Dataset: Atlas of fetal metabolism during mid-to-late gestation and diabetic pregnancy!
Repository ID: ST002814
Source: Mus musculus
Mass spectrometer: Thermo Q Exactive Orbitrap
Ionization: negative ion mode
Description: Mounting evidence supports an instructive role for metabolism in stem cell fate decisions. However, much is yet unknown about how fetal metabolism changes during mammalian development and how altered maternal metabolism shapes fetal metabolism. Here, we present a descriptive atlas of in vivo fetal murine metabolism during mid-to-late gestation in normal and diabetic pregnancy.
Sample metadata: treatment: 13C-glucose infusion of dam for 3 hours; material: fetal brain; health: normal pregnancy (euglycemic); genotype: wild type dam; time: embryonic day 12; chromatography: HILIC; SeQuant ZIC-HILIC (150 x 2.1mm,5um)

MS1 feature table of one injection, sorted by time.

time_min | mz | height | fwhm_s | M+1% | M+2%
9.16 | 299.014 | 1.4e5 | 26 | - | -
9.16 | 261.028 | 1.3e5 | 26 | - | -
9.16 | 135.061 | 1.2e5 | 23 | - | -
9.16 | 96.958 | 1.2e5 | 29 | - | -
9.16 | 133.021 | 1.1e5 | 19 | - | -
9.16 | 395.062 | 1.0e5 | 26 | - | -
9.16 | 308.991 | 1.0e5 | 16 | - | -
9.16 | 133.025 | 9.6e4 | 23 | - | -
9.16 | 96.943 | 9.1e4 | 39 | - | -
9.16 | 96.993 | 8.2e4 | 32 | - | -
9.16 | 364.943 | 8.2e4 | 16 | - | -
9.16 | 411.994 | 7.9e4 | 29 | - | -
9.16 | 72.016 | 7.9e4 | 19 | - | -
9.16 | 310.997 | 7.7e4 | 16 | - | -
9.16 | 252.972 | 7.6e4 | 22 | - | -
9.16 | 263.035 | 6.7e4 | 26 | - | -
9.16 | 136.006 | 6.6e4 | 13 | - | -
9.16 | 135.041 | 6.1e4 | 16 | - | -
9.16 | 134.037 | 5.9e4 | 16 | - | -
9.16 | 73.019 | 5.6e4 | 19 | - | -
9.16 | 179.030 | 5.4e4 | 16 | - | -
9.16 | 135.981 | 5.3e4 | 16 | - | -
9.16 | 134.026 | 5.1e4 | 13 | - | -
9.16 | 434.862 | 5.1e4 | 22 | - | -
9.16 | 388.974 | 5.0e4 | 16 | - | -
9.16 | 534.802 | 4.8e4 | 19 | - | -
9.16 | 387.971 | 4.6e4 | 13 | - | -
9.16 | 178.991 | 4.1e4 | 16 | - | -
9.16 | 136.064 | 3.9e4 | 19 | - | -
9.16 | 484.015 | 3.5e4 | 13 | - | -
9.16 | 350.948 | 3.4e4 | 16 | - | -
9.16 | 134.024 | 3.3e4 | 16 | - | -
9.16 | 314.964 | 3.3e4 | 13 | - | -
9.16 | 330.878 | 3.2e4 | 19 | - | -
9.16 | 184.893 | 2.8e4 | 77 | - | -
9.16 | 198.003 | 2.4e4 | 29 | - | -
9.16 | 230.984 | 2.4e4 | 13 | - | -
9.21 | 303.011 | 1.8e5 | 16 | - | -
9.21 | 306.021 | 1.3e5 | 16 | 31 | -
9.21 | 308.056 | 1.2e5 | 35 | - | -
9.21 | 182.990 | 1.2e5 | 87 | - | -
9.21 | 133.997 | 8.6e4 | 26 | - | -
9.21 | 338.987 | 8.5e4 | 13 | - | -
9.21 | 293.045 | 8.1e4 | 16 | - | -
9.21 | 304.014 | 7.5e4 | 16 | - | -
9.21 | 292.042 | 7.4e4 | 16 | - | -
9.21 | 305.018 | 7.4e4 | 16 | - | -
9.21 | 200.985 | 7.2e4 | 22 | - | -
9.21 | 347.001 | 6.0e4 | 16 | - | -
9.21 | 133.994 | 4.7e4 | 13 | - | -
9.21 | 291.039 | 4.7e4 | 19 | - | -
9.21 | 532.839 | 4.6e4 | 22 | - | -
9.21 | 454.836 | 4.6e4 | 22 | - | -
9.21 | 502.949 | 4.2e4 | 23 | - | -
9.21 | 387.008 | 3.8e4 | 16 | - | -
9.21 | 412.868 | 3.6e4 | 26 | - | -
9.21 | 402.966 | 3.5e4 | 19 | - | -
9.21 | 154.995 | 3.4e4 | 23 | - | -
9.21 | 294.048 | 3.4e4 | 13 | - | -
9.21 | 308.967 | 2.6e4 | 23 | - | -
9.27 | 289.032 | 1.6e5 | 22 | - | -
9.27 | 350.023 | 1.6e5 | 19 | - | -
9.27 | 480.980 | 1.5e5 | 23 | 21 | -
9.27 | 351.027 | 1.2e5 | 16 | 30 | -
9.27 | 146.008 | 1.1e5 | 19 | - | -
9.27 | 134.000 | 1.0e5 | 19 | - | -
9.27 | 348.024 | 1.0e5 | 19 | - | -
9.27 | 319.042 | 8.0e4 | 32 | - | -
9.27 | 198.916 | 6.3e4 | 35 | - | -
9.27 | 290.035 | 5.9e4 | 19 | - | -
9.27 | 236.987 | 3.9e4 | 35 | - | -
9.27 | 304.981 | 3.5e4 | 38 | - | -
9.27 | 406.032 | 3.5e4 | 39 | - | -
9.27 | 182.929 | 3.2e4 | 45 | - | -
9.27 | 506.039 | 3.0e4 | 35 | - | -
9.27 | 232.901 | 2.5e4 | 26 | - | -
9.27 | 246.967 | 2.5e4 | 19 | - | -
9.27 | 276.894 | 2.0e4 | 23 | - | -
9.32 | 365.988 | 2.2e5 | 22 | 23 | 14
9.32 | 368.998 | 1.0e5 | 22 | - | -
9.32 | 118.950 | 9.0e4 | 74 | - | -
9.32 | 535.035 | 7.5e4 | 19 | - | -
9.32 | 96.980 | 5.2e4 | 35 | - | -
9.32 | 426.912 | 4.4e4 | 19 | - | -
9.32 | 190.950 | 3.8e4 | 16 | - | -
9.32 | 180.951 | 3.1e4 | 42 | - | -
9.32 | 242.033 | 2.7e4 | 19 | - | -
9.32 | 393.010 | 2.3e4 | 13 | - | -
9.32 | 250.971 | 2.1e4 | 26 | - | -
9.37 | 289.114 | 1.7e5 | 19 | 30 | 22
9.37 | 135.045 | 1.1e5 | 45 | - | -
9.37 | 326.972 | 1.0e5 | 19 | - | -
9.37 | 228.995 | 9.3e4 | 19 | - | -
9.37 | 283.524 | 7.2e4 | 19 | 57 | -
9.37 | 328.936 | 6.3e4 | 26 | - | -
9.37 | 283.022 | 6.2e4 | 16 | - | -
9.37 | 226.001 | 5.3e4 | 32 | - | -
9.37 | 434.022 | 3.3e4 | 13 | - | -
9.37 | 258.977 | 2.8e4 | 19 | - | -
9.37 | 195.980 | 2.8e4 | 16 | - | -
9.37 | 157.010 | 2.6e4 | 13 | - | -
9.37 | 135.009 | 2.6e4 | 32 | - | -
9.37 | 385.024 | 2.5e4 | 19 | - | -
9.43 | 282.019 | 1.8e5 | 19 | 34 | -
9.43 | 182.937 | 1.2e5 | 32 | - | -
9.43 | 135.011 | 1.2e5 | 35 | - | -
9.43 | 574.075 | 9.7e4 | 19 | 47 | -
9.43 | 285.029 | 8.4e4 | 19 | 24 | -
9.43 | 346.946 | 8.0e4 | 35 | - | -
9.43 | 576.081 | 7.5e4 | 19 | 32 | -
9.43 | 206.982 | 7.1e4 | 35 | - | -
9.43 | 181.013 | 5.9e4 | 22 | - | -
9.43 | 184.000 | 4.7e4 | 19 | - | -
9.43 | 207.005 | 4.5e4 | 22 | - | -
9.43 | 364.956 | 4.1e4 | 32 | - | -
9.43 | 523.056 | 3.9e4 | 13 | - | -
9.43 | 587.027 | 3.3e4 | 16 | - | -
9.43 | 182.011 | 2.5e4 | 16 | - | -
9.43 | 315.949 | 2.4e4 | 13 | - | -
9.43 | 88.002 | 1.7e4 | 148 | - | -
9.43 | 157.060 | 1.6e4 | 327 | - | -
9.48 | 293.968 | 1.6e5 | 38 | - | -
9.48 | 139.013 | 1.4e5 | 22 | - | -
9.48 | 183.003 | 1.3e5 | 22 | - | -
9.48 | 79.955 | 7.0e4 | 26 | - | -
9.48 | 135.043 | 6.9e4 | 25 | - | -
9.48 | 374.002 | 6.8e4 | 22 | - | -
9.48 | 391.025 | 6.7e4 | 16 | - | -
9.48 | 390.953 | 5.7e4 | 38 | - | -
9.48 | 392.990 | 5.2e4 | 13 | - | -
9.48 | 134.987 | 4.9e4 | 39 | - | -
9.48 | 176.018 | 3.2e4 | 19 | - | -
9.48 | 701.939 | 2.8e4 | 19 | - | -
9.48 | 217.973 | 2.8e4 | 13 | - | -
9.48 | 106.979 | 2.7e4 | 19 | - | -
9.48 | 97.491 | 2.0e4 | 13 | - | -
9.53 | 241.011 | 1.2e5 | 19 | - | -
9.53 | 135.012 | 1.1e5 | 32 | - | -
9.53 | 134.986 | 7.4e4 | 32 | - | -
9.53 | 371.945 | 6.7e4 | 19 | - | -
9.53 | 522.038 | 6.1e4 | 35 | - | -
9.53 | 196.022 | 6.0e4 | 26 | - | -
9.53 | 723.910 | 5.5e4 | 25 | - | -
9.53 | 195.981 | 5.2e4 | 16 | - | -
9.53 | 196.000 | 5.0e4 | 16 | - | -
9.53 | 536.066 | 4.7e4 | 16 | - | -
9.53 | 206.933 | 4.3e4 | 29 | - | -
9.53 | 195.999 | 4.0e4 | 16 | - | -
9.53 | 505.686 | 3.7e4 | 16 | - | -
9.53 | 196.990 | 3.6e4 | 19 | - | -
9.53 | 196.063 | 2.9e4 | 19 | - | -
9.53 | 645.920 | 2.6e4 | 29 | - | -
9.53 | 449.031 | 2.1e4 | 13 | - | -
9.53 | 205.158 | 1.8e4 | 113 | - | -
9.53 | 119.033 | 1.8e4 | 417 | - | -
9.53 | 104.034 | 1.8e4 | 13 | - | -
9.53 | 745.893 | 1.7e4 | 32 | - | -
9.53 | 86.023 | 1.5e4 | 149 | - | -
9.53 | 309.991 | 1.4e4 | 22 | - | -
9.58 | 252.489 | 1.9e5 | 22 | 19 | -
9.58 | 372.034 | 1.7e5 | 13 | - | -
9.58 | 530.965 | 1.5e5 | 25 | - | -
9.58 | 625.932 | 1.5e5 | 25 | 34 | 25
9.58 | 362.049 | 1.5e5 | 22 | 20 | -
9.58 | 531.969 | 9.3e4 | 19 | - | -
9.58 | 264.980 | 8.8e4 | 19 | 51 | -
9.58 | 373.037 | 8.3e4 | 16 | - | -
9.58 | 265.983 | 8.1e4 | 22 | 35 | -
9.58 | 565.958 | 7.5e4 | 22 | 44 | -
9.58 | 276.980 | 6.4e4 | 25 | - | -
9.58 | 374.040 | 5.9e4 | 13 | - | -
9.58 | 158.923 | 5.7e4 | 22 | - | -
9.58 | 408.010 | 4.9e4 | 19 | - | -
9.58 | 429.030 | 4.4e4 | 25 | - | -
9.58 | 369.955 | 3.2e4 | 22 | - | -
9.58 | 184.988 | 3.1e4 | 26 | - | -
9.58 | 641.909 | 3.1e4 | 32 | - | -
9.58 | 506.293 | 3.0e4 | 22 | - | -
9.58 | 519.478 | 2.8e4 | 16 | - | -
9.58 | 232.978 | 2.7e4 | 29 | - | -
9.58 | 392.901 | 2.6e4 | 19 | - | -
9.58 | 312.463 | 2.6e4 | 29 | - | -
9.58 | 500.970 | 2.5e4 | 16 | - | -
9.58 | 346.054 | 2.4e4 | 35 | - | -
9.58 | 126.497 | 2.4e4 | 19 | - | -
9.58 | 201.980 | 1.9e4 | 13 | - | -
9.58 | 561.943 | 1.8e4 | 22 | - | -
9.58 | 447.932 | 1.7e4 | 16 | - | -
9.58 | 213.077 | 1.6e4 | 537 | - | -
9.64 | 132.029 | 2.0e5 | 22 | - | -
9.64 | 264.472 | 1.8e5 | 25 | - | -
9.64 | 177.041 | 1.6e5 | 19 | - | -
9.64 | 532.972 | 1.4e5 | 25 | 28 | -
9.64 | 543.932 | 1.1e5 | 25 | - | -
9.64 | 545.966 | 7.9e4 | 19 | - | -
9.64 | 549.935 | 7.6e4 | 35 | 30 | 20
9.64 | 135.024 | 7.3e4 | 22 | - | -
9.64 | 570.961 | 6.9e4 | 22 | 30 | -
9.64 | 178.045 | 6.8e4 | 19 | - | -
9.64 | 284.977 | 6.4e4 | 22 | 37 | -
9.64 | 576.947 | 5.7e4 | 22 | 50 | -
9.64 | 318.999 | 4.8e4 | 13 | - | -
9.64 | 583.963 | 4.6e4 | 26 | - | -
9.64 | 506.104 | 4.5e4 | 26 | - | -
9.64 | 431.037 | 4.3e4 | 19 | - | -
9.64 | 528.457 | 4.3e4 | 19 | - | -
9.64 | 178.902 | 4.0e4 | 68 | - | -
9.64 | 308.977 | 3.9e4 | 19 | - | -
9.64 | 207.044 | 3.6e4 | 22 | - | -
9.64 | 524.959 | 3.6e4 | 16 | - | -
9.64 | 587.937 | 3.4e4 | 22 | - | -
9.64 | 770.467 | 3.2e4 | 13 | - | -
9.64 | 407.008 | 3.0e4 | 22 | - | -
9.64 | 584.935 | 2.7e4 | 13 | - | -
9.64 | 781.455 | 2.7e4 | 16 | - | -
9.64 | 273.012 | 2.6e4 | 13 | - | -
9.64 | 430.033 | 2.1e4 | 13 | - | -
9.64 | 230.985 | 1.6e4 | 425 | - | -
9.64 | 387.967 | 1.5e4 | 19 | - | -
9.64 | 748.051 | 1.4e4 | 19 | - | -
9.69 | 313.033 | 1.4e5 | 84 | 17 | -
9.69 | 263.035 | 1.1e5 | 19 | - | -
9.69 | 356.998 | 1.0e5 | 19 | 28 | -
9.69 | 330.022 | 1.0e5 | 29 | - | -
9.69 | 264.038 | 8.3e4 | 19 | - | -
9.69 | 135.069 | 6.8e4 | 45 | - | -
9.69 | 506.016 | 5.9e4 | 22 | - | -
9.69 | 467.042 | 4.9e4 | 19 | - | -
9.69 | 363.018 | 4.6e4 | 16 | - | -
9.69 | 535.946 | 3.2e4 | 19 | - | -
9.69 | 360.008 | 2.9e4 | 16 | - | -
9.69 | 317.098 | 2.5e4 | 13 | - | -
9.69 | 565.914 | 2.3e4 | 26 | - | -
9.69 | 717.072 | 1.5e4 | 19 | - | -
9.69 | 559.905 | 1.5e4 | 26 | - | -
9.69 | 154.997 | 1.5e4 | 13 | - | -
9.75 | 742.065 | 9.5e4 | 19 | 29 | -
9.75 | 388.964 | 6.3e4 | 35 | - | -
9.75 | 198.987 | 5.5e4 | 19 | - | -
9.75 | 184.966 | 5.4e4 | 42 | - | -
9.75 | 310.987 | 5.3e4 | 39 | - | -
9.75 | 135.071 | 4.8e4 | 35 | - | -
9.75 | 373.099 | 4.3e4 | 16 | - | -
9.75 | 135.049 | 3.2e4 | 39 | - | -
9.75 | 135.007 | 3.1e4 | 48 | - | -
9.75 | 275.087 | 2.8e4 | 13 | - | -
9.75 | 309.505 | 2.7e4 | 13 | - | -
9.75 | 396.016 | 2.7e4 | 13 | - | -
9.75 | 155.008 | 2.2e4 | 16 | - | -
9.75 | 663.891 | 1.5e4 | 19 | - | -
9.80 | 393.006 | 6.2e4 | 19 | - | -
9.80 | 647.914 | 5.6e4 | 35 | 36 | -
9.80 | 339.035 | 3.7e4 | 29 | - | -
9.80 | 225.014 | 2.8e4 | 33 | - | -
9.80 | 142.049 | 2.5e4 | 523 | - | -
9.80 | 239.002 | 2.2e4 | 26 | - | -
9.80 | 466.941 | 1.5e4 | 26 | - | -
9.80 | 122.023 | 1.3e4 | 508 | - | -
9.85 | 316.033 | 1.7e5 | 26 | - | -
9.85 | 274.140 | 1.0e5 | 19 | - | -
9.85 | 500.080 | 8.0e4 | 16 | - | -
9.85 | 183.030 | 6.3e4 | 39 | - | -
9.85 | 349.053 | 4.1e4 | 23 | - | -
9.85 | 302.146 | 4.0e4 | 16 | - | -
9.85 | 149.007 | 3.8e4 | 26 | - | -
9.85 | 136.014 | 3.1e4 | 23 | - | -
9.85 | 262.962 | 3.1e4 | 20 | - | -
9.85 | 265.972 | 1.5e4 | 16 | - | -
9.85 | 215.055 | 1.3e4 | 33 | - | -
9.85 | 356.897 | 1.2e4 | 16 | - | -
9.85 | 252.038 | 1.2e4 | 13 | - | -
9.91 | 187.994 | 1.3e5 | 26 | - | -
9.91 | 325.064 | 1.1e5 | 17 | - | -
9.91 | 511.103 | 1.1e5 | 16 | - | -
9.91 | 489.074 | 9.7e4 | 17 | - | -
9.91 | 461.025 | 9.4e4 | 17 | - | -
9.91 | 182.898 | 7.8e4 | 29 | - | -
9.91 | 443.015 | 5.8e4 | 13 | - | -
9.91 | 492.084 | 5.1e4 | 17 | - | -
9.91 | 423.041 | 4.8e4 | 13 | - | -
9.91 | 154.973 | 4.1e4 | 17 | - | -
9.91 | 263.041 | 2.9e4 | 23 | - | -
9.91 | 196.927 | 2.7e4 | 20 | - | -
9.91 | 192.918 | 2.1e4 | 20 | - | -
9.91 | 188.938 | 2.1e4 | 13 | - | -
9.91 | 238.909 | 2.0e4 | 13 | - | -
9.91 | 198.916 | 1.9e4 | 13 | - | -
9.91 | 286.012 | 1.9e4 | 20 | - | -
9.91 | 643.113 | 1.7e4 | 13 | - | -
9.91 | 222.998 | 1.7e4 | 13 | - | -
9.91 | 282.961 | 1.3e4 | 13 | - | -
9.96 | 402.009 | 1.1e5 | 20 | 13 | -
9.96 | 607.172 | 9.0e4 | 13 | - | -
9.96 | 130.031 | 6.8e4 | 17 | - | -
9.96 | 158.942 | 5.4e4 | 20 | - | -
9.96 | 288.083 | 5.4e4 | 20 | - | -
9.96 | 184.967 | 4.9e4 | 36 | - | -
9.96 | 224.914 | 2.9e4 | 17 | - | -
9.96 | 116.927 | 2.5e4 | 42 | - | -
9.96 | 140.977 | 2.1e4 | 13 | - | -
9.96 | 105.934 | 1.8e4 | 147 | - | -
9.96 | 140.964 | 1.7e4 | 17 | - | -
9.96 | 236.987 | 1.5e4 | 20 | - | -
9.96 | 166.956 | 1.5e4 | 16 | - | -
10.02 | 338.065 | 1.1e5 | 16 | - | -
10.02 | 168.980 | 8.8e4 | 20 | - | -
10.02 | 195.007 | 7.0e4 | 16 | - | -
10.02 | 505.075 | 6.0e4 | 17 | - | -
10.02 | 182.008 | 4.6e4 | 20 | - | -
10.02 | 390.980 | 4.5e4 | 40 | - | -
10.02 | 331.070 | 1.5e4 | 20 | - | -
10.07 | 313.003 | 1.8e5 | 37 | - | -
10.07 | 289.067 | 1.7e5 | 16 | - | -
10.07 | 118.997 | 1.0e5 | 33 | - | -
10.07 | 312.006 | 4.4e4 | 30 | - | -
10.07 | 753.080 | 3.7e4 | 26 | - | -
10.07 | 140.070 | 2.4e4 | 72 | - | -
10.07 | 203.055 | 1.7e4 | 40 | - | -
10.07 | 619.039 | 1.5e4 | 16 | - | -
10.07 | 127.050 | 1.3e4 | 478 | - | -
10.07 | 137.023 | 1.1e4 | 54 | - | -
10.13 | 306.065 | 2.1e5 | 20 | 27 | -
10.13 | 236.022 | 2.1e5 | 16 | 9 | -
10.13 | 667.062 | 2.0e5 | 16 | 54 | 43
10.13 | 731.099 | 1.4e5 | 26 | 28 | -
10.13 | 182.955 | 9.2e4 | 421 | - | -
10.13 | 611.090 | 8.8e4 | 13 | - | -
10.13 | 655.107 | 8.7e4 | 26 | 27 | -
10.13 | 569.549 | 8.2e4 | 20 | 43 | -
10.13 | 649.095 | 7.6e4 | 20 | 45 | 37
10.13 | 928.208 | 4.6e4 | 13 | 78 | -
10.13 | 271.056 | 3.1e4 | 13 | - | -
10.13 | 184.060 | 3.0e4 | 46 | - | -
10.13 | 70.348 | 2.9e4 | 20 | - | -
10.13 | 977.195 | 2.8e4 | 13 | 106 | -
10.13 | 318.093 | 2.5e4 | 13 | - | -
10.13 | 304.060 | 2.4e4 | 13 | - | -
10.13 | 182.982 | 2.3e4 | 23 | - | -
10.13 | 334.025 | 2.2e4 | 13 | - | -
10.13 | 100.986 | 1.9e4 | 13 | - | -
10.13 | 129.999 | 1.3e4 | 43 | - | -
10.18 | 322.068 | 1.2e5 | 16 | 35 | 15
10.18 | 182.955 | 9.5e4 | 179 | - | -
10.18 | 917.217 | 8.1e4 | 13 | 79 | -
10.18 | 333.027 | 5.6e4 | 20 | 40 | -
10.18 | 179.018 | 4.7e4 | 23 | - | -
10.18 | 822.230 | 4.6e4 | 20 | - | -
10.18 | 966.204 | 3.8e4 | 13 | 102 | -
10.18 | 156.003 | 3.7e4 | 23 | - | -
10.18 | 307.150 | 3.4e4 | 33 | - | -
10.18 | 152.787 | 3.4e4 | 16 | - | -
10.18 | 630.116 | 3.3e4 | 13 | - | -
10.18 | 184.951 | 3.1e4 | 385 | - | -
10.18 | 203.042 | 2.9e4 | 13 | - | -
10.18 | 641.106 | 2.9e4 | 16 | - | -
10.18 | 380.014 | 2.7e4 | 30 | - | -
10.18 | 622.125 | 2.5e4 | 13 | 62 | -
10.18 | 639.102 | 2.3e4 | 13 | - | -
10.18 | 747.067 | 1.9e4 | 20 | - | -
10.18 | 319.113 | 1.9e4 | 13 | - | -
10.18 | 114.956 | 1.7e4 | 540 | - | -
10.18 | 113.023 | 1.6e4 | 491 | - | -
10.18 | 112.014 | 1.5e4 | 13 | - | -
10.18 | 99.007 | 1.4e4 | 36 | - | -
10.18 | 127.013 | 1.2e4 | 46 | - | -
10.18 | 226.107 | 1.2e4 | 26 | - | -
10.23 | 588.072 | 1.2e5 | 20 | 29 | -
10.23 | 88.977 | 8.9e4 | 17 | - | -
10.23 | 744.081 | 7.9e4 | 20 | 31 | -
10.23 | 356.386 | 7.3e4 | 16 | 38 | -
10.23 | 175.997 | 6.6e4 | 17 | - | -
10.23 | 371.537 | 6.4e4 | 17 | - | -
10.23 | 89.008 | 5.6e4 | 17 | - | -
10.23 | 132.993 | 5.5e4 | 17 | - | -
10.23 | 88.989 | 4.5e4 | 13 | - | -
10.23 | 554.120 | 4.0e4 | 13 | - | -
10.23 | 184.932 | 3.7e4 | 189 | - | -
10.23 | 205.034 | 3.5e4 | 46 | - | -
10.23 | 254.980 | 2.9e4 | 23 | - | -
10.23 | 293.533 | 2.6e4 | 13 | - | -
10.23 | 275.087 | 2.4e4 | 13 | - | -
10.23 | 184.953 | 2.4e4 | 85 | - | -
10.23 | 128.966 | 2.4e4 | 13 | - | -
10.23 | 338.072 | 2.1e4 | 13 | - | -
10.23 | 671.116 | 1.9e4 | 16 | - | -
10.23 | 314.945 | 1.7e4 | 17 | - | -
10.23 | 158.081 | 1.3e4 | 495 | - | -
10.29 | 200.964 | 1.7e5 | 13 | - | -
10.29 | 262.952 | 1.6e5 | 20 | - | -
10.29 | 610.110 | 1.5e5 | 20 | - | -
10.29 | 270.938 | 1.4e5 | 20 | - | -
10.29 | 209.975 | 1.3e5 | 20 | - | -
10.29 | 287.952 | 9.8e4 | 20 | - | -
10.29 | 110.968 | 9.4e4 | 17 | - | -
10.29 | 204.997 | 7.9e4 | 23 | - | -
10.29 | 366.925 | 7.4e4 | 20 | 16 | -
10.29 | 88.964 | 6.2e4 | 23 | - | -
10.29 | 304.552 | 5.3e4 | 17 | - | -
10.29 | 714.241 | 5.1e4 | 17 | - | -
10.29 | 220.938 | 4.9e4 | 13 | - | -
